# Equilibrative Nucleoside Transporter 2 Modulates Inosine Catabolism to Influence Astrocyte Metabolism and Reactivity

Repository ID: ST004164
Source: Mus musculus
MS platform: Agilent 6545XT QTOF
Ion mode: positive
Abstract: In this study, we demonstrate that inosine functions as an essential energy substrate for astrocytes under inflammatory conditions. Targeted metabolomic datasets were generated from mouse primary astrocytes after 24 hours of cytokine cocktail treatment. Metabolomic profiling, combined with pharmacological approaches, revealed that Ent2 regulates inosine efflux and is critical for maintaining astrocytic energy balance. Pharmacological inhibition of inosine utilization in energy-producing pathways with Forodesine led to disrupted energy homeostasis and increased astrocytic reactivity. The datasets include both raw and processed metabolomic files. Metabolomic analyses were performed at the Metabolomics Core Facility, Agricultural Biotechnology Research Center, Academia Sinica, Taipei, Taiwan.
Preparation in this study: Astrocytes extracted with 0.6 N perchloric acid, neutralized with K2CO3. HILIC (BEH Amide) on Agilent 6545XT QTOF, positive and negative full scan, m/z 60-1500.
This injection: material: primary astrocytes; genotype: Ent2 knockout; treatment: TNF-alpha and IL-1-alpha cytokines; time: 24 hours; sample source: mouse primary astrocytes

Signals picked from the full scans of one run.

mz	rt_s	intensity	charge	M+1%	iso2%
111.044	390	3.2e2	-	-	-
463.317	390	2.6e2	-	-	-
140.056	391	6.7e2	-	-	-
139.094	391	2.5e2	-	-	-
171.149	393	1.2e3	-	-	-
176.875	393	3.1e2	-	-	-
100.076	393	9.1e2	-	-	-
94.064	393	3.1e2	-	-	-
196.877	395	3.4e2	-	-	-
421.328	395	3.0e2	-	-	-
240.170	395	5.0e2	-	-	-
251.982	395	3.7e2	-	-	-
250.986	395	3.2e2	-	-	-
437.302	396	3.4e2	-	-	-
109.064	398	4.6e2	-	-	-
123.055	398	2.7e2	-	-	-
147.113	398	1.1e3	-	-	-
111.080	398	5.0e2	-	-	-
143.154	398	3.5e2	-	-	-
129.102	399	7.6e2	-	-	-
156.148	399	3.2e2	-	-	-
153.138	400	4.1e2	-	-	-
147.168	400	3.4e2	-	-	-
201.123	400	3.2e2	-	-	-
160.901	400	1.0e3	-	-	-
123.117	400	3.2e2	-	-	-
99.099	401	3.4e2	-	-	-
196.877	401	3.3e2	-	-	-
434.261	402	5.8e2	2	62	-
124.076	402	4.2e2	-	-	-
121.040	402	3.2e2	-	-	-
205.034	402	2.6e2	-	-	-
425.362	403	3.2e2	-	-	-
55.054	404	6.3e2	-	-	-
124.086	404	3.3e2	-	-	-
101.108	404	2.6e2	-	-	-
79.054	405	4.5e2	-	-	-
137.097	405	3.0e2	-	-	-
205.118	406	2.8e2	-	-	-
96.080	406	7.1e2	-	-	-
892.202	407	5.0e2	-	-	-
121.064	407	3.1e2	-	-	-
975.126	407	2.8e2	-	-	-
892.034	407	4.0e2	-	-	-
973.038	407	3.8e2	-	-	-
107.086	407	3.6e2	-	-	-
975.215	407	3.3e2	-	-	-
113.114	407	3.1e2	-	-	-
891.951	408	5.6e2	-	-	-
973.129	408	5.5e2	-	-	-
195.122	408	3.4e2	-	-	-
891.784	408	3.1e2	3	161	-
891.866	408	4.2e2	-	-	-
109.064	409	4.9e2	-	-	-
244.148	409	4.8e2	-	-	-
975.031	409	3.8e2	-	-	-
95.060	409	3.8e2	-	-	-
56.049	409	3.0e2	-	-	-
100.076	410	1.2e3	-	-	-
112.051	410	3.8e2	-	-	-
117.102	411	1.2e3	-	-	-
230.132	411	3.3e2	-	-	-
82.065	411	8.0e2	-	-	-
263.170	412	4.5e2	-	-	-
325.160	412	5.0e2	-	-	-
262.129	413	3.2e2	-	-	-
310.186	413	2.9e2	-	-	-
195.138	413	2.7e2	-	-	-
124.076	413	3.7e2	-	-	-
137.097	413	3.3e2	-	-	-
108.080	413	2.8e2	-	-	-
262.177	414	1.0e3	-	-	-
121.064	414	3.5e2	-	-	-
115.076	414	3.4e2	-	-	-
227.186	414	3.0e2	-	-	-
142.032	415	4.1e2	-	-	-
99.099	415	3.6e2	-	-	-
103.086	416	5.3e2	-	-	-
187.144	417	7.3e2	-	-	-
111.044	417	2.9e2	-	-	-
111.080	418	5.2e2	-	-	-
143.154	418	3.8e2	-	-	-
94.065	418	2.8e2	-	-	-
157.169	418	2.8e2	-	-	-
291.184	419	4.0e2	-	-	-
119.087	419	3.2e2	-	-	-
128.126	420	2.7e2	-	-	-
113.115	420	3.4e2	-	-	-
124.076	421	3.6e2	-	-	-
152.070	422	4.4e2	-	-	-
155.070	422	4.1e2	-	-	-
212.095	422	2.7e2	-	-	-
198.196	422	6.3e2	-	-	-
130.142	422	4.7e2	-	-	-
123.055	422	2.9e2	-	-	-
202.106	422	2.4e2	-	-	-
169.086	423	5.3e2	-	-	-
195.138	423	3.4e2	-	-	-
725.004	424	5.3e2	3	84	-
205.035	424	3.5e2	-	-	-
